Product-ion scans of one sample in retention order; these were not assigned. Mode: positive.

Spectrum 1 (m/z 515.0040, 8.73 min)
peak_mz  int
104.991  37
184.889  16
186.999  100
187.033  15
244.941  11
251.974  11
266.882  22
269.000  63
282.956  10
284.886  11
284.917  11
292.978  17
346.949  12
350.953  10
357.148  17
433.099  11
458.310  10
497.503  10

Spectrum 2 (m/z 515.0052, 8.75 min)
peak_mz  int
104.991  90
129.983  11
161.020  12
184.893  19
186.894  13
186.995  100
222.969  13
267.002  16
268.999  50
288.192  12
307.904  11
352.983  17
357.145  20
371.158  11
392.283  12
397.737  12
495.381  16
513.423  12

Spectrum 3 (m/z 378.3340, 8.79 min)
peak_mz  int
123.111  7
129.981  9
130.989  12
133.172  10
151.966  12
185.887  10
195.964  10
199.235  7
211.984  10
212.210  10
215.015  14
274.976  9
299.195  6
306.103  8
314.185  9
378.334  100

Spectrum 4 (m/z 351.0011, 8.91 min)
peak_mz  int
58.906  8
88.906  9
104.991  100
129.990  8
184.889  37
184.920  7
184.977  8
186.996  42
188.001  21
189.000  8
207.880  11
224.912  9
264.962  6
269.001  7
269.056  7
281.300  7
293.169  7
349.156  7

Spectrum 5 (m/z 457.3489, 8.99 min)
peak_mz  int
54.054  6
104.991  6
129.992  7
133.087  6
150.017  5
163.112  5
175.153  5
184.985  5
187.003  5
207.063  5
211.992  6
226.986  5
269.001  6
279.183  5
293.999  11
454.466  5
455.411  5
457.353  100

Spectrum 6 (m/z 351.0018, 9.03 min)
peak_mz  int
47.012  7
95.868  11
97.859  12
104.993  100
138.916  9
184.892  41
185.892  9
185.993  6
186.894  7
186.995  59
187.994  8
205.004  9
237.871  7
244.897  8
268.889  5
269.007  9
339.206  7
349.178  6

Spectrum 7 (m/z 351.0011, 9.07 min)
peak_mz  int
56.952  7
61.928  6
87.957  7
91.053  8
97.097  8
104.992  100
114.132  7
123.003  7
160.048  9
161.028  8
184.890  49
186.997  63
187.999  10
241.152  8
243.111  7
250.918  9
268.998  14
349.279  7

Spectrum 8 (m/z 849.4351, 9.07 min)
peak_mz  int
104.991  22
157.143  15
184.893  17
185.112  13
186.998  20
228.982  18
229.983  12
269.007  18
346.808  12
360.894  12
450.975  12
503.009  12
685.435  80
686.449  100
687.438  16
688.435  12
720.837  11
790.033  15

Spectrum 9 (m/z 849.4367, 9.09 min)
peak_mz  int
185.088  9
186.999  27
187.120  10
188.151  10
269.006  20
309.204  11
344.985  9
345.983  9
356.432  13
397.321  10
442.720  10
524.276  9
533.155  9
685.436  100
686.438  36
687.422  9
687.458  10
762.071  9

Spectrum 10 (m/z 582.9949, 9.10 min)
peak_mz  int
128.951  28
186.997  100
190.176  29
226.887  28
228.976  29
262.034  24
266.892  45
269.002  73
282.278  25
284.189  26
290.180  27
293.998  31
299.298  32
334.885  45
371.208  26
421.202  25
528.377  26
580.566  25

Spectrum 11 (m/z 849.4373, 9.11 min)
peak_mz  int
104.989  13
113.008  14
186.998  13
188.145  14
189.147  13
253.989  12
268.996  19
293.995  19
410.952  15
445.939  13
456.970  13
501.905  12
685.430  100
686.434  45
687.453  20
727.328  12
762.841  14
827.983  13

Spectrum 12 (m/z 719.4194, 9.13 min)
peak_mz  int
144.052  4
159.076  6
177.109  3
203.053  4
203.919  4
228.981  7
229.989  7
268.997  7
293.999  3
323.163  5
363.195  3
392.992  6
395.022  3
473.184  3
475.861  4
502.912  4
572.078  3
719.422  100

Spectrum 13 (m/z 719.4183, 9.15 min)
peak_mz  int
144.831  4
146.092  4
212.019  3
228.985  8
250.984  3
254.982  5
266.895  3
307.124  5
345.990  3
348.889  3
352.983  3
384.992  3
392.993  4
441.232  6
475.201  5
515.877  3
607.398  5
719.425  100

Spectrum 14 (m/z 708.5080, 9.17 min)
peak_mz  int
363.177  3
383.142  6
439.203  30
440.207  9
495.266  100
496.271  32
497.270  8
551.329  96
552.333  36
553.334  5
607.391  79
608.393  39
609.396  9
663.452  86
663.549  2
664.458  33
665.458  11
708.504  5

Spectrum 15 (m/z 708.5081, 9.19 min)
peak_mz  int
228.987  5
378.971  2
439.203  17
440.208  4
495.267  100
496.269  22
497.271  6
551.329  88
552.334  42
553.337  12
607.391  71
608.396  37
609.393  9
663.455  83
664.458  37
665.465  15
666.464  2
708.508  3

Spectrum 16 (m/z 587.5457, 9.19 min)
peak_mz  int
104.996  7
128.953  9
131.094  6
143.113  8
213.225  7
253.982  5
264.914  6
269.004  7
284.836  6
286.140  6
293.990  5
307.145  7
310.885  6
335.234  5
339.090  5
474.833  5
585.546  9
587.550  100

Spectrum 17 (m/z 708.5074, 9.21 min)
peak_mz  int
228.982  3
383.147  8
439.203  23
440.210  9
495.268  95
496.270  30
497.273  7
551.328  98
552.335  34
553.335  10
607.392  100
608.396  41
609.401  9
663.454  71
664.458  45
664.582  3
665.458  12
708.506  4

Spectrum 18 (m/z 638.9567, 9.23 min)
peak_mz  int
133.085  18
157.122  10
186.996  23
190.009  13
213.185  14
215.146  18
226.879  11
228.984  100
269.001  22
276.231  14
308.888  14
310.303  14
311.313  12
327.003  18
331.206  20
349.893  11
389.255  16
447.284  12

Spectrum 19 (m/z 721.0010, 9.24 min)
peak_mz  int
104.990  9
168.001  9
186.993  9
187.019  11
204.942  9
253.973  9
268.999  36
271.977  10
310.888  9
310.894  9
348.898  13
536.043  9
607.386  10
622.964  10
651.575  9
663.456  12
685.434  100
719.415  23

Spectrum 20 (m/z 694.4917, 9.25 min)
peak_mz  int
186.999  12
269.002  11
383.139  11
439.205  26
440.209  11
495.268  87
496.267  56
497.290  13
551.329  100
552.331  63
553.333  16
607.392  73
608.392  33
663.456  62
664.457  39
664.524  11
665.463  10
691.469  9

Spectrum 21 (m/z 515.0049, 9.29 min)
peak_mz  int
71.913  7
77.887  8
104.991  66
147.144  6
184.894  24
184.979  7
185.894  11
186.996  100
193.979  7
266.885  9
267.889  8
268.998  46
291.892  10
301.214  6
327.017  9
355.165  7
371.178  6
512.352  6

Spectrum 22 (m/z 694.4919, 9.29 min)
peak_mz  int
186.998  9
228.988  12
282.816  9
282.870  10
309.890  10
383.147  13
408.883  9
439.203  10
495.267  46
496.270  28
551.323  100
552.335  24
607.394  87
608.391  41
609.411  14
663.454  53
664.456  64
665.472  23

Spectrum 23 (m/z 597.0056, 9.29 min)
peak_mz  int
104.992  41
184.890  12
186.998  100
244.913  13
254.985  12
266.892  22
269.002  64
270.002  12
309.337  17
310.323  20
311.320  13
327.335  13
328.338  16
348.897  29
366.964  12
442.850  13
453.885  12
478.793  13

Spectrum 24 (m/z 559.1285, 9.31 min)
peak_mz  int
223.066  22
225.060  24
227.046  11
228.985  19
266.890  15
267.003  10
267.031  10
281.051  14
282.054  13
283.050  13
286.005  11
287.014  13
301.064  15
355.077  14
356.065  11
357.066  31
358.068  15
559.132  100

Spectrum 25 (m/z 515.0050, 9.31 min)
peak_mz  int
104.992  46
177.114  10
184.893  13
186.996  100
187.999  19
254.880  9
262.866  9
266.897  19
266.976  10
268.910  7
269.000  36
269.996  8
324.845  8
353.114  8
371.162  7
413.350  8
436.225  7
464.414  8

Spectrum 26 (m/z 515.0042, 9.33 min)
peak_mz  int
104.990  26
128.953  10
129.991  10
151.971  11
163.104  11
166.094  14
184.893  19
186.996  100
188.024  12
265.205  13
268.995  50
353.170  10
354.172  10
365.130  11
372.171  10
429.123  10
431.313  10
513.378  11

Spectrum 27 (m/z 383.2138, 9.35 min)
peak_mz  int
84.950  10
141.055  8
153.133  8
174.993  7
178.158  8
184.977  4
217.219  6
233.042  4
233.084  8
248.047  5
298.068  5
301.215  100
301.957  4
302.216  29
324.358  5
343.163  7
357.127  5
369.125  6

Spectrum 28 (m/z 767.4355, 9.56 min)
peak_mz  int
102.125  20
104.988  11
185.001  13
201.137  14
228.997  13
268.874  12
269.005  17
283.264  11
381.283  13
383.936  10
443.239  11
443.984  10
531.256  11
549.794  11
652.956  11
685.437  100
686.443  34
690.242  11

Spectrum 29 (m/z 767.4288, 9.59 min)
peak_mz  int
173.995  12
228.983  11
266.882  17
271.977  11
294.028  11
296.899  11
357.203  11
458.017  13
459.145  11
463.074  12
513.879  11
547.089  11
609.057  11
685.440  100
686.436  46
687.456  20
688.445  12
715.940  11

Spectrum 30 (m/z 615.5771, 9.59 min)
peak_mz  int
133.081  16
177.121  27
186.886  16
223.082  24
226.897  16
227.886  16
240.144  16
266.895  22
282.302  16
284.059  19
305.024  16
308.882  21
325.039  16
371.205  19
372.158  18
392.989  16
500.805  16
615.583  100

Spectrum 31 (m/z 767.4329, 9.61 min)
peak_mz  int
100.974  12
103.125  10
129.985  10
187.002  20
224.170  10
259.194  11
269.001  9
337.109  10
459.120  10
480.165  11
509.017  11
620.921  10
662.432  10
684.986  11
685.440  100
686.432  44
686.488  11
765.545  15

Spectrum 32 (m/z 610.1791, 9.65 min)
peak_mz  int
147.064  50
149.044  30
186.998  29
221.082  49
222.091  29
239.095  42
267.004  33
281.057  46
281.298  39
282.280  40
299.068  37
299.308  39
310.312  51
327.337  33
355.077  100
356.069  44
415.044  44
565.564  39

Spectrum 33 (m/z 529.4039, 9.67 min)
peak_mz  int
104.994  100
129.947  38
182.906  51
184.887  39
185.898  41
185.977  53
186.997  54
220.060  64
227.205  41
236.216  57
254.998  46
279.785  39
300.956  41
370.967  51
382.216  44
397.032  44
424.305  43
486.758  49

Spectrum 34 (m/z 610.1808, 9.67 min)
peak_mz  int
221.089  40
223.058  41
251.107  33
267.001  33
281.054  40
281.294  46
282.281  33
299.304  35
300.091  29
300.313  31
310.304  44
327.337  49
327.981  29
355.071  100
356.075  62
400.988  30
565.566  30
566.568  38

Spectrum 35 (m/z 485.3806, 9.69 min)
peak_mz  int
104.991  5
117.005  4
129.983  4
141.888  4
186.998  6
217.047  4
224.886  4
227.005  4
227.197  4
229.149  5
241.162  4
269.031  4
271.974  5
292.299  4
325.699  5
399.068  5
465.787  4
485.382  100

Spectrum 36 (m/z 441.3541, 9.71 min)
peak_mz  int
97.099  7
129.988  7
186.889  6
202.190  6
219.149  7
247.115  7
266.029  7
280.967  7
299.144  7
357.158  10
358.153  7
379.198  8
386.196  7
423.258  7
438.347  6
438.388  6
439.238  8
441.357  100

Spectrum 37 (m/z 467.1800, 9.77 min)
peak_mz  int
110.106  12
117.091  12
130.994  12
134.094  12
140.110  11
227.041  11
242.857  14
244.947  11
250.024  11
301.204  10
310.321  10
385.185  100
385.274  10
386.179  28
386.258  12
387.187  12
403.176  12
453.331  11

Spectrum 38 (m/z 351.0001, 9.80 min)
peak_mz  int
71.980  8
97.066  9
104.992  100
105.993  9
107.967  11
111.112  11
184.890  57
185.886  9
186.881  9
186.996  66
188.005  16
207.882  12
250.975  9
269.001  19
270.020  10
306.132  10
337.175  8
349.282  11

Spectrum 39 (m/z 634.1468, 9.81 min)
peak_mz  int
223.068  56
225.058  67
225.877  29
268.999  40
271.994  36
283.051  33
300.068  32
301.056  37
309.323  29
310.309  31
356.067  34
357.072  43
358.075  85
359.073  31
373.103  36
385.180  55
631.451  31
634.152  100

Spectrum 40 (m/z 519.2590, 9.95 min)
peak_mz  int
184.883  4
186.134  3
197.158  2
249.170  2
251.045  4
307.107  5
308.121  2
346.775  2
357.152  3
363.173  4
415.840  2
419.220  4
419.245  6
475.300  2
491.023  2
517.233  2
517.380  9
519.261  100

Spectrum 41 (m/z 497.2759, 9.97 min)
peak_mz  int
133.087  15
184.885  9
215.074  6
226.888  5
237.835  5
269.003  10
269.226  5
309.132  7
311.015  5
337.204  5
357.157  7
413.027  6
413.342  8
416.364  5
437.451  6
441.222  24
457.329  8
497.280  100

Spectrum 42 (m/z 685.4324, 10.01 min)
peak_mz  int
221.150  2
495.316  2
496.266  4
519.261  78
520.164  2
520.266  29
521.263  3
552.341  4
553.328  3
587.786  3
601.266  2
608.387  3
609.395  4
647.383  3
665.462  3
683.259  3
683.416  3
685.435  100

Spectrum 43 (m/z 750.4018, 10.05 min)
peak_mz  int
250.106  3
263.211  3
386.258  3
503.327  3
519.257  7
520.265  4
609.911  3
653.326  3
685.430  4
709.044  3
709.384  100
710.380  54
710.503  4
711.381  54
712.380  16
713.394  8
727.190  3
748.564  3

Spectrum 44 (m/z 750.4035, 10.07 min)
peak_mz  int
117.087  4
191.132  4
350.225  4
519.269  7
520.260  4
521.249  3
626.260  3
638.627  4
653.202  4
693.353  5
708.004  3
708.930  3
709.383  100
710.387  52
710.473  6
711.373  44
712.380  26
713.383  7

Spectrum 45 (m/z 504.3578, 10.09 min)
peak_mz  int
131.908  12
159.027  11
187.014  9
235.052  29
236.060  14
247.206  9
255.949  9
263.896  9
291.118  93
292.119  23
327.928  9
343.216  11
347.181  100
348.185  17
403.242  75
404.254  12
459.301  14
501.377  14

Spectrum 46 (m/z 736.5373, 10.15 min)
peak_mz  int
99.045  9
165.112  10
175.138  10
182.117  9
186.995  8
228.990  9
243.853  8
246.959  8
251.205  8
264.190  11
338.879  13
415.261  7
601.075  7
643.309  8
662.566  10
717.011  8
733.542  100
734.545  45

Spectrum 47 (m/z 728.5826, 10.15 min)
peak_mz  int
117.089  5
133.088  18
177.113  23
221.141  6
221.165  5
267.176  6
341.344  8
341.799  5
371.032  5
587.569  6
685.435  100
685.527  11
686.443  50
687.440  20
704.455  6
711.566  7
712.556  6
728.577  14

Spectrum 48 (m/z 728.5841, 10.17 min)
peak_mz  int
127.147  3
133.084  3
179.116  4
184.164  4
251.905  3
265.166  3
277.207  4
393.246  4
397.267  3
426.808  4
446.713  4
649.384  4
677.809  5
685.433  100
686.443  54
687.441  18
689.523  4
725.365  5

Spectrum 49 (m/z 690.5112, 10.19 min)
peak_mz  int
247.900  11
299.082  12
389.301  11
495.267  18
547.086  11
549.235  12
551.330  12
598.902  12
607.422  12
608.406  14
632.451  11
656.473  12
663.480  11
686.445  17
687.437  100
687.510  15
688.486  26
690.520  75

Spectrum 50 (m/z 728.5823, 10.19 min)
peak_mz  int
127.151  4
133.090  5
148.986  5
163.109  5
177.114  7
186.998  7
215.065  4
370.030  4
418.684  5
513.254  4
645.813  5
685.434  100
685.653  5
685.834  5
686.437  49
687.439  15
697.540  4
728.587  5

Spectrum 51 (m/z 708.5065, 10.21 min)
peak_mz  int
283.048  5
283.844  5
439.205  33
440.220  10
495.266  86
496.271  27
497.269  11
551.327  100
552.329  45
553.338  7
607.389  78
608.395  26
609.404  8
663.455  66
664.455  42
665.465  9
706.518  5
708.509  6

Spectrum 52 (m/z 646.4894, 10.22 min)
peak_mz  int
102.130  20
133.083  17
133.101  22
177.117  24
184.897  18
187.997  24
267.022  21
293.991  17
357.011  16
441.291  18
485.363  19
561.390  19
579.435  29
587.203  17
591.417  23
643.409  30
644.473  18
646.497  100

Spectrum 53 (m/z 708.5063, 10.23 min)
peak_mz  int
225.066  8
282.052  9
283.054  14
286.009  10
287.012  8
299.063  9
356.075  14
439.210  20
495.266  92
496.272  49
551.329  100
552.333  38
553.332  13
607.393  81
608.397  35
609.401  16
663.457  47
664.460  38

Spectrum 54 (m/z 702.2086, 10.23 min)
peak_mz  int
207.036  11
223.065  40
224.065  10
225.046  9
267.002  17
281.053  28
285.011  20
299.066  24
341.022  22
355.072  100
356.073  36
357.071  18
359.029  33
360.029  12
371.104  28
372.105  10
429.093  24
445.119  10

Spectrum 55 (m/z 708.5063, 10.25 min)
peak_mz  int
282.042  8
285.007  7
286.011  11
307.113  6
357.067  9
439.211  17
440.203  7
495.268  92
496.273  26
497.277  9
551.330  100
552.334  40
607.393  85
608.396  42
609.396  18
663.455  50
664.461  36
665.453  16

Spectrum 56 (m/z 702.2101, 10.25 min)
peak_mz  int
149.046  20
223.067  43
281.055  40
282.054  20
285.012  23
286.011  20
297.083  18
299.065  29
341.018  29
355.072  100
356.072  27
357.066  16
359.029  44
371.106  27
372.103  17
429.089  26
430.092  18
431.084  15

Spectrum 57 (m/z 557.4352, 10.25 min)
peak_mz  int
133.085  3
188.106  3
215.120  5
223.070  3
225.076  3
236.986  4
246.900  4
258.104  3
282.055  4
322.931  3
348.340  3
378.250  4
411.219  3
437.860  4
437.914  3
519.308  3
555.390  3
557.443  100

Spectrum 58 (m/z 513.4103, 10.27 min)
peak_mz  int
76.021  3
104.990  3
129.981  3
163.000  3
164.938  3
170.194  2
184.889  6
188.006  3
232.954  2
266.896  2
268.997  5
310.812  3
325.832  3
427.051  3
435.213  3
511.394  3
511.453  3
513.414  100

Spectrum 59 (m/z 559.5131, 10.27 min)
peak_mz  int
120.996  5
129.988  7
144.088  4
175.027  4
225.050  4
248.173  4
283.158  4
307.121  5
308.300  4
353.885  5
361.833  4
473.338  4
519.255  5
522.285  5
548.318  6
557.440  54
557.518  8
559.519  100

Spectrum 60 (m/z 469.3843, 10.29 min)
peak_mz  int
95.090  5
123.121  5
133.095  6
171.142  5
184.889  5
185.887  4
194.986  4
209.042  4
291.908  4
303.023  4
308.251  6
309.130  4
311.321  4
342.976  6
369.147  5
385.186  8
451.775  5
469.388  100

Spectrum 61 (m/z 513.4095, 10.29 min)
peak_mz  int
83.984  7
104.995  8
128.958  8
184.894  19
185.901  6
186.998  9
210.009  6
268.991  6
283.182  8
327.198  8
351.022  7
387.801  6
429.293  6
429.330  7
430.980  7
468.417  7
475.381  6
513.414  100

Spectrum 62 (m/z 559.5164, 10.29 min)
peak_mz  int
133.085  5
167.903  5
184.891  10
186.993  8
231.146  5
250.173  5
265.167  6
266.889  5
274.964  5
309.324  5
311.117  4
325.334  6
332.764  5
350.206  5
399.179  5
523.908  4
557.442  23
559.519  100

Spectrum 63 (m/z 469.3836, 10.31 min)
peak_mz  int
100.115  10
184.883  8
186.886  8
259.133  9
266.909  7
268.001  8
277.966  12
289.010  7
301.060  10
309.153  9
310.311  8
311.079  9
345.019  12
359.266  10
385.192  10
387.150  9
467.441  13
469.385  100

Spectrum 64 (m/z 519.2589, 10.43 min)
peak_mz  int
151.130  8
161.024  9
162.126  8
182.909  8
184.903  9
185.898  8
187.004  17
267.901  9
269.004  10
281.085  9
286.730  9
289.901  8
357.143  11
435.281  10
437.234  8
438.281  10
517.375  20
519.264  100

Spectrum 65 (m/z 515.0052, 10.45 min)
peak_mz  int
104.994  49
105.995  8
130.006  8
163.151  7
172.146  8
184.890  25
185.895  11
186.887  7
186.999  100
211.995  7
266.896  17
269.003  31
270.006  11
271.985  8
331.881  10
349.196  8
513.404  15
513.436  14

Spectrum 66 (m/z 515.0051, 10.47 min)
peak_mz  int
104.993  42
119.017  5
156.049  5
184.890  33
185.894  6
186.915  5
186.998  100
188.008  16
203.075  5
207.883  5
255.028  5
266.892  9
269.002  42
293.996  5
305.178  5
433.007  5
512.411  6
513.409  6

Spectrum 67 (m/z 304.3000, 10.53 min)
peak_mz  int
70.884  3
91.056  18
117.068  6
143.060  5
175.037  4
180.114  6
184.904  3
212.243  100
213.243  12
213.272  5
230.734  4
245.115  6
252.154  6
262.318  3
275.167  5
285.139  6
289.182  4

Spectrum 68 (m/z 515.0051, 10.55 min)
peak_mz  int
104.993  53
184.893  8
184.985  3
187.000  100
188.004  6
189.011  3
266.898  4
269.004  52
270.008  4
429.329  2
513.416  2

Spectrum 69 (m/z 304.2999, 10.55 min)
peak_mz  int
86.863  5
91.057  39
92.055  22
92.099  10
105.067  8
128.141  8
142.851  9
163.055  6
203.130  7
211.843  6
212.242  100
213.242  44
214.103  4
214.252  8
227.154  8
242.142  9
263.160  8

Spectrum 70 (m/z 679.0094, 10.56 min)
peak_mz  int
104.993  14
186.999  57
266.897  6
267.890  5
269.004  100
270.009  10
348.900  4
351.012  6
430.906  5
433.011  15
495.274  19
496.281  8
551.339  15
552.336  10
607.398  22
608.402  7
663.464  10
664.471  7

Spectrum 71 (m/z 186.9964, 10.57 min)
peak_mz  int
100.030  12
104.992  100
128.069  10
130.084  14
131.071  10
131.096  11
132.081  10
146.104  10
158.095  13
159.091  9
160.095  10
160.115  9
169.090  18
170.104  18
171.105  16
172.118  22
174.113  12
185.103  10

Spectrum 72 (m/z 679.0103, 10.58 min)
peak_mz  int
104.994  11
184.891  4
186.999  65
266.898  6
269.004  100
270.007  9
271.009  3
348.901  4
351.006  7
433.011  11
495.279  8
496.271  3
515.018  4
551.335  9
552.339  3
607.396  8
608.412  3
663.464  6

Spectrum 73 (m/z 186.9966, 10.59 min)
peak_mz  int
56.981  12
61.996  15
72.886  12
104.993  100
105.021  11
106.001  19
125.917  13
145.105  12
157.087  13
158.100  11
159.094  9
160.117  12
170.097  19
171.107  21
172.107  11
173.120  11
174.120  13
185.116  12

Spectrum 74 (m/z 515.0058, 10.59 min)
peak_mz  int
104.993  47
186.998  100
188.002  7
269.003  54
270.006  6

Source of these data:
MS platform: impact
Sample: method: injection 20 uL; extract: carbon solid-phase filter; material: sea surface water
Study: CAICE CARB C18 Aerosol Headspace Samples Maxis Impact LCMS Runs
